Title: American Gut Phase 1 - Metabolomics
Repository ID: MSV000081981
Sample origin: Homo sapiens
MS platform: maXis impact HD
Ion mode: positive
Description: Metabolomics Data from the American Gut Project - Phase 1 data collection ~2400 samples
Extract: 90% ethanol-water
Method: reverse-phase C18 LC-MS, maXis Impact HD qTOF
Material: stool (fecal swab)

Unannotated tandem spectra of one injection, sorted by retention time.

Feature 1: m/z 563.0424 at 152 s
117.9774 7
176.9721 5
191.0650 5
208.9642 5
273.0348 7
284.9976 6
293.0158 95
294.0149 8
294.1199 7
295.0147 7
304.0242 6
311.0190 18
321.2409 7
334.0367 6
338.9456 8
355.0627 5
359.0847 6
363.0945 8
364.0135 7
365.0245 5
389.2511 5
415.0499 8
442.3523 9
449.0918 7
452.9435 7
464.1509 5
481.2643 100
482.2605 18
483.2327 11
483.2678 8
503.1475 8
514.9220 9
542.2480 7
549.2439 6
560.2496 6
561.2185 7

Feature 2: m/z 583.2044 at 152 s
147.1153 4
156.0321 6
198.9769 4
217.0877 3
237.9377 2
273.0815 4
292.0093 6
293.9124 4
294.6858 3
297.1992 4
301.0694 3
325.1016 3
333.0083 5
345.1231 3
349.1776 4
353.1487 4
358.4369 4
360.9391 3
365.1111 3
398.7443 3
434.6637 3
437.2242 4
445.1234 4
447.2344 4
463.2493 15
481.2635 7
484.2733 3
521.7626 3
523.2930 4
531.1251 3
544.5093 3
551.5016 3
568.2913 4
580.1701 3
581.1509 7
583.1985 100

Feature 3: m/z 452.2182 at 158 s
393.2092 50
394.2132 7
452.2183 100

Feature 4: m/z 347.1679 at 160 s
89.0581 4
123.0415 6
133.0656 4
136.0620 4
136.9361 5
163.0666 7
165.0694 5
167.8149 5
170.0659 5
186.1481 5
221.0243 4
223.0430 4
246.0377 6
260.9992 4
270.1382 4
281.0550 4
287.1091 4
299.0655 3
301.1111 3
303.1855 4
304.1746 5
328.9541 3
345.1534 16
347.1665 100

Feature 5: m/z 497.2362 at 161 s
495.2411 100
497.2349 88

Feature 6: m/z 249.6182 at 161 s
79.0500 8
118.0462 6
124.0264 8
137.0109 9
139.0511 15
145.0161 19
146.0364 6
161.0127 8
161.0635 30
163.0267 6
174.0748 6
175.0305 8
175.0842 9
176.0543 15
181.0371 6
189.0472 30
196.0876 5
202.1781 8
204.0863 12
205.0914 19
207.0522 26
209.0464 6
210.0549 6
213.0328 5
220.0271 6
227.1044 100
233.0688 64
234.0694 5
247.8451 5

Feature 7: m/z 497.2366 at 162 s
495.2426 92
497.2383 100

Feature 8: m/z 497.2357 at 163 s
437.2347 8
495.2410 100
497.2377 30

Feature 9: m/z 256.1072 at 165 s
103.0359 8
126.0412 9
142.9545 9
146.0390 13
147.0399 6
155.0502 10
163.0253 9
179.0682 5
186.0053 8
187.9769 10
195.1253 10
205.0890 23
207.0547 12
212.1065 10
227.1013 9
244.9810 7
251.0760 8
256.1071 100

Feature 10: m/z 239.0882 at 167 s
92.0515 12
137.0270 7
168.9237 9
202.9765 7
203.1840 8
222.1428 7
237.0001 5
239.0888 100

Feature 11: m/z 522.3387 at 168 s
87.0435 3
89.0593 42
90.0627 3
131.0705 2
133.0854 46
134.0890 4
177.1113 19
221.1376 7
265.1640 4
309.1921 3
415.2557 3
459.2786 3
503.3064 100
504.3090 23
505.3108 4
520.3325 90
522.3391 5

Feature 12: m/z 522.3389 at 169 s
87.0438 2
89.0594 40
131.0694 2
133.0857 43
134.0878 3
177.1120 21
221.1386 7
265.1645 4
309.1879 3
459.2809 3
503.3070 100
504.3092 23
505.3135 5
520.3330 85
522.3398 5

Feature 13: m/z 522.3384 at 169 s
87.0441 4
89.0594 45
90.0633 3
131.0711 2
133.0857 50
134.0897 2
175.0971 2
177.1120 19
178.1158 2
221.1376 7
265.1638 3
309.1914 3
353.2141 2
415.2551 3
459.2828 3
503.3066 100
504.3089 20
505.3143 6
520.3326 80
522.3371 4

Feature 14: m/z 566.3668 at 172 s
87.0432 4
89.0592 29
133.0855 35
134.0884 3
177.1115 16
221.1371 4
265.1657 2
309.1898 3
353.2149 2
547.3320 63
548.3363 16
549.3379 4
564.3582 100
566.3649 9

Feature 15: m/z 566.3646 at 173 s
87.0434 4
89.0593 31
133.0857 35
134.0892 2
177.1124 12
221.1377 4
547.3322 66
548.3348 18
549.3377 4
564.3591 100
566.3648 6

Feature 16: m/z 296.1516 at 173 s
89.0583 10
106.9638 4
111.0469 4
129.0515 6
138.9635 4
144.0407 4
166.0911 5
169.8954 4
183.0631 5
189.0438 5
192.0390 6
193.0380 5
197.0948 5
208.0877 9
211.0401 7
219.0941 4
225.0222 4
237.0369 5
237.0624 4
250.8741 3
251.0812 5
253.0822 4
261.0872 4
272.0332 5
278.0536 4
281.0862 5
294.0327 5
294.1461 42
296.1502 100

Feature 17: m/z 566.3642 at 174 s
89.0592 20
133.0856 26
134.0892 2
177.1114 13
221.1383 4
265.1639 3
309.1888 2
547.3320 66
548.3344 16
549.3365 4
564.3588 100
566.3647 6

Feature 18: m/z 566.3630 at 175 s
87.0430 2
89.0591 37
133.0854 34
177.1110 13
221.1369 5
265.1641 3
309.1900 2
547.3326 67
548.3353 18
549.3363 4
564.3596 100
566.3633 7

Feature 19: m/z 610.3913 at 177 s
87.0438 4
89.0595 28
133.0853 25
177.1121 10
221.1376 4
265.1659 3
353.2214 2
591.3575 46
592.3640 11
593.3652 4
608.3843 100
610.3916 6

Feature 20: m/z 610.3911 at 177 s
87.0434 3
89.0593 29
90.0624 2
133.0854 30
177.1125 11
221.1380 3
265.1625 3
591.3590 50
592.3619 13
593.3577 3
608.3857 100
610.3904 7

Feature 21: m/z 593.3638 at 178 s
87.0428 7
89.0591 73
90.0627 3
131.0693 6
133.0855 79
134.0890 4
175.0955 4
177.1123 52
178.1157 3
219.1232 2
221.1388 15
265.1649 6
283.1757 3
309.1893 6
327.1987 2
353.2182 6
371.2222 2
397.2430 4
441.2687 3
459.2795 2
503.3043 3
547.3344 7
591.3599 100
593.3672 6

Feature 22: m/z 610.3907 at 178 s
89.0594 18
133.0854 20
177.1120 9
221.1378 3
265.1635 2
591.3595 46
592.3625 12
593.3669 3
608.3855 100
610.3922 6

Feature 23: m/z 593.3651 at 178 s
87.0434 3
89.0593 53
90.0630 3
131.0696 4
133.0855 69
134.0882 3
175.0965 6
177.1117 41
178.1150 3
221.1388 16
265.1652 7
309.1906 8
327.1994 3
353.2179 6
397.2438 3
441.2731 3
485.2990 3
503.3030 3
547.3359 4
591.3586 100
593.3654 7

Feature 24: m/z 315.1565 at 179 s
89.0590 10
113.0560 2
114.1520 2
131.0700 1
133.0855 5
139.0514 3
144.0781 6
145.0146 2
148.0577 2
161.0657 1
162.9313 2
166.0936 2
181.0391 2
182.1140 2
188.0954 2
189.0439 8
196.0789 2
202.2558 2
205.0894 3
207.0517 2
210.1169 2
211.0462 2
233.0717 4
234.0770 3
240.1153 5
248.9381 2
251.0843 6
259.0820 3
266.0989 3
277.0955 6
293.1374 10
294.1395 1
295.1075 2
297.1846 2
307.1797 4
315.1577 100

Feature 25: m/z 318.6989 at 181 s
80.0539 14
87.0440 5
88.0455 2
89.0588 100
90.0614 2
102.0681 34
107.0694 4
111.0731 2
124.0803 25
131.0744 2
133.0854 94
134.0891 3
146.0933 8
155.0984 27
159.1232 2
168.1046 6
175.0992 3
177.1125 43
178.1159 2
199.1225 7
221.1382 5

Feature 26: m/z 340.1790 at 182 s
89.0600 3
133.0871 2
144.0783 1
166.0880 1
177.1093 1
178.1122 1
186.0139 1
233.0698 1
285.8644 1
300.0963 1
316.1568 1
329.6805 1
337.6637 1
338.1738 4
338.6784 1
340.1781 100

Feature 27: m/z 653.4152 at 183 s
87.0433 4
89.0591 48
90.0619 2
131.0708 2
133.0855 51
134.0893 5
175.0965 4
177.1121 25
221.1374 8
265.1616 4
309.1902 3
353.2220 4
591.3599 2
617.3723 2
635.3844 100
636.3887 28
637.3900 10
653.4152 97

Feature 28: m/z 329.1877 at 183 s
84.0810 4
89.0598 100
90.0617 7
113.1059 5
122.0616 5
131.0724 11
133.0867 52
144.0764 66
164.0980 4
166.0906 48
167.0908 6
175.0646 6
177.1126 25
188.1037 26
207.0923 4
215.0629 6
221.1386 12
226.0603 5
229.0460 4
239.1382 6
267.0873 4
274.9897 4
283.0703 4
309.8983 5
314.1550 5
318.6945 6

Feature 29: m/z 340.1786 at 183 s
86.9958 1
89.0603 2
120.0424 1
133.0824 2
142.0573 1
144.0772 1
147.0645 1
150.0136 1
166.0914 1
188.1009 1
191.0597 1
206.1100 1
208.8985 1
210.1386 1
211.1218 1
214.0881 1
219.0863 1
233.0734 1
235.7946 1
251.0793 1
256.2206 1
276.0855 1
283.1826 1
337.6641 1
338.1170 1
338.1725 2
340.1795 100

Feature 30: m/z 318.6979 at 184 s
80.0537 12
87.0450 3
89.0596 98
98.0639 5
102.0672 13
111.0731 5
124.0818 27
126.0917 4
131.0656 4
133.0850 100
134.0883 4
146.0938 18
155.0981 24
159.0900 5
168.1062 9
173.0825 3
174.1257 3
175.1010 5
177.1118 34
179.1322 3
196.0932 3
199.1368 11
201.1601 6
221.1426 9
222.1390 5
239.1546 3
265.1617 3
273.1177 3
275.0947 4
276.1547 3
281.1998 3
287.1555 6
301.1422 4
305.9185 4
314.8524 4
317.1100 3
